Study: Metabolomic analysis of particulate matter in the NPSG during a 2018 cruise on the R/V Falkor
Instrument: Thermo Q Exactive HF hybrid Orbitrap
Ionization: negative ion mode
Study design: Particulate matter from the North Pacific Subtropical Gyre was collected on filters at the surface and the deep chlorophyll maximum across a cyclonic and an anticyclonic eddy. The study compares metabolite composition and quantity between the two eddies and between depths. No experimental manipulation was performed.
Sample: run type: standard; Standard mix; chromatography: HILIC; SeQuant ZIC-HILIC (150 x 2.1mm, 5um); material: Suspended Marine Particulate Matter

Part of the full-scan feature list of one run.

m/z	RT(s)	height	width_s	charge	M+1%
91.029	68	1.9e6	6	-	-
145.051	68	1.6e6	5	-	-
65.013	68	1.5e6	5	-	-
92.024	68	1.4e6	5	-	-
82.040	68	1.2e6	6	-	-
82.029	68	9.8e5	6	-	-
136.051	68	9.7e5	5	-	-
68.013	68	9.3e5	6	-	-
81.045	68	8.6e5	6	-	-
66.009	68	7.9e5	5	-	-
65.997	68	7.8e5	6	-	-
249.977	69	8.0e5	416	-	-
60.983	71	9.5e5	11	-	-
106.040	75	1.5e7	8	1	5
132.056	75	2.7e6	7	-	-
120.056	75	1.5e6	4	-	-
105.045	75	1.4e6	6	-	-
145.051	75	1.3e6	14	-	-
121.051	75	1.2e6	4	-	-
130.040	75	1.2e6	6	-	-
171.067	75	1.1e6	4	-	-
118.040	75	1.1e6	4	-	-
157.051	75	9.5e5	4	-	-
133.051	75	9.0e5	4	-	-
148.051	75	8.2e5	12	-	-
83.024	78	3.7e6	6	-	-
109.040	78	2.3e6	11	-	-
82.040	78	1.0e6	5	-	-
82.029	78	8.8e5	6	-	-
68.013	78	8.5e5	6	-	-
65.013	78	8.5e5	6	-	-
60.983	90	1.1e6	16	-	-
94.979	91	2.5e6	62	-	-
109.040	93	1.4e6	16	-	-
149.027	95	2.7e6	6	-	-
106.040	98	9.5e6	12	1	6
91.029	98	1.2e6	16	-	-
145.051	98	9.6e5	7	-	-
120.056	98	9.0e5	7	-	-
92.024	98	7.8e5	15	-	-
258.150	104	3.0e6	12	1	22
61.001	107	1.2e6	47	-	-
157.123	107	8.4e5	21	-	-
116.927	108	1.8e6	10	-	-
149.027	111	3.3e6	8	1	10
281.053	112	1.1e7	7	1	10
145.051	116	8.1e5	6	-	-
116.927	121	1.6e6	32	-	-
112.985	123	4.4e6	7	-	-
60.983	123	1.0e6	11	-	-
61.001	124	7.8e5	12	-	-
171.048	125	3.4e6	7	1	9
83.024	125	2.9e6	9	1	4
109.040	125	1.9e6	9	-	-
91.029	125	1.2e6	5	-	-
145.051	125	9.8e5	4	-	-
137.023	129	1.1e7	5	1	7
93.033	129	4.6e6	5	1	7
277.130	129	1.2e6	10	1	14
115.075	129	1.0e6	5	-	-
60.983	130	9.8e5	6	-	-
68.995	135	1.1e6	5	-	-
248.973	136	4.3e7	526	-	-
93.033	137	3.4e6	11	-	-
147.011	137	1.3e6	18	-	-
74.993	138	2.7e6	60	-	-
99.008	139	1.1e6	21	-	-
106.040	152	7.8e6	9	1	5
132.056	152	1.6e6	9	-	-
145.051	152	8.9e5	5	-	-
116.927	153	1.3e6	30	-	-
60.983	154	1.1e6	9	-	-
241.083	156	9.8e5	25	-	-
149.027	162	5.8e6	26	-	-
60.983	163	1.1e6	5	-	-
61.987	170	1.7e6	90	-	-
60.983	173	1.0e6	11	-	-
109.040	178	1.3e6	6	-	-
91.029	178	1.2e6	5	-	-
132.056	178	1.2e6	5	-	-
145.051	178	9.9e5	4	-	-
106.040	183	6.8e6	7	1	6
144.066	190	4.2e6	29	1	7
119.016	193	2.0e6	24	-	-
94.979	194	3.2e6	422	-	-
337.906	195	1.1e6	113	-	-
60.983	195	8.9e5	11	-	-
74.993	205	1.8e6	45	-	-
60.983	209	9.3e5	13	-	-
87.044	210	1.2e6	19	-	-
132.056	211	1.3e6	5	-	-
83.024	218	2.6e6	4	-	-
109.040	218	1.7e6	4	-	-
106.040	219	6.2e6	10	1	5
87.044	222	1.6e6	12	-	-
61.001	222	1.1e6	79	-	-
87.044	227	1.8e6	17	-	-
106.040	236	7.4e6	4	-	-
132.056	236	1.3e6	4	-	-
91.029	236	1.2e6	4	-	-
145.051	236	1.1e6	4	-	-
60.983	241	8.8e5	9	-	-
130.050	247	1.2e6	11	-	-
134.046	248	8.3e6	18	1	6
106.040	250	6.0e6	6	-	-
83.024	250	2.7e6	5	-	-
109.040	250	1.5e6	5	-	-
132.056	251	8.8e5	6	-	-
60.983	253	1.0e6	8	-	-
116.927	259	8.2e5	59	-	-
145.051	262	8.4e5	6	-	-
61.001	263	1.1e6	42	-	-
109.040	265	1.7e6	8	-	-
130.050	267	3.5e6	24	1	6
60.983	272	1.0e6	26	-	-
106.040	272	1.1e7	8	1	6
83.024	272	3.7e6	7	1	4
109.040	272	2.4e6	5	-	-
132.056	272	1.8e6	9	1	7
91.029	272	1.5e6	7	-	-
145.051	272	1.2e6	8	-	-
92.024	272	9.3e5	10	-	-
82.040	272	9.2e5	7	-	-
68.013	272	9.1e5	11	-	-
65.013	272	8.2e5	9	-	-
120.056	272	7.6e5	9	-	-
74.993	280	2.0e6	109	-	-
60.983	285	1.1e6	9	-	-
61.017	285	7.8e5	5	-	-
83.024	293	2.2e6	14	-	-
60.983	293	1.1e6	10	-	-
61.987	297	1.9e6	47	-	-
61.987	302	2.8e6	37	-	-
126.904	302	4.1e6	16	-	-
164.071	303	2.0e6	21	-	-
61.017	312	7.7e5	6	-	-
106.040	315	1.1e7	4	1	5
83.024	315	3.9e6	4	-	-
109.040	315	2.4e6	4	-	-
91.029	315	1.6e6	5	-	-
132.056	315	1.5e6	9	-	-
145.051	315	1.3e6	4	-	-
92.024	315	1.0e6	4	-	-
82.040	315	1.0e6	4	-	-
82.029	315	9.6e5	4	-	-
68.013	315	9.3e5	5	-	-
65.013	315	8.8e5	5	-	-
148.051	315	7.6e5	4	-	-
60.992	318	5.7e8	1285	-	-
130.040	330	7.6e5	6	-	-
60.983	333	1.0e6	12	-	-
61.001	337	1.1e6	40	-	-
106.040	344	6.0e6	5	-	-
83.024	345	2.2e6	5	-	-
82.040	345	8.1e5	5	-	-
60.983	356	1.0e6	9	-	-
60.983	362	1.1e6	13	-	-
130.086	363	1.8e6	21	-	-
106.040	367	8.3e6	6	1	6
132.056	367	1.3e6	10	-	-
145.051	367	8.3e5	6	-	-
83.024	368	2.4e6	8	-	-
109.040	368	1.8e6	7	-	-
91.029	368	1.2e6	7	-	-
62.996	373	6.5e6	1285	-	-
60.983	373	1.0e6	14	-	-
100.985	388	1.6e6	4	-	-
132.056	389	1.3e6	13	-	-
91.029	389	1.3e6	4	-	-
145.051	389	9.5e5	4	-	-
65.013	389	8.4e5	4	-	-
60.983	390	9.6e5	5	-	-
60.983	393	1.0e6	21	-	-
155.009	409	7.6e6	17	-	-
111.019	409	5.9e6	16	1	5
100.984	409	1.1e6	4	-	-
106.040	412	9.0e6	4	1	5
83.024	412	2.9e6	4	-	-
109.040	412	2.3e6	4	-	-
91.029	412	1.3e6	6	-	-
145.051	412	9.3e5	4	-	-
68.013	412	8.8e5	5	-	-
82.040	412	8.7e5	5	-	-
65.013	412	8.3e5	7	-	-
82.029	412	7.7e5	4	-	-
92.024	412	7.7e5	5	-	-
61.001	418	1.1e6	49	-	-
60.983	419	1.1e6	10	-	-
106.040	420	5.6e6	7	1	6
83.024	420	1.6e6	6	-	-
109.040	420	1.3e6	7	-	-
132.056	420	1.2e6	6	-	-
91.029	420	8.3e5	6	-	-
60.983	423	1.0e6	5	-	-
132.983	432	1.2e6	26	-	-
146.045	435	1.3e6	42	-	-
61.996	440	8.9e5	1286	-	-
83.024	443	1.9e6	4	-	-
61.017	445	8.8e5	5	-	-
100.985	446	1.4e6	4	-	-
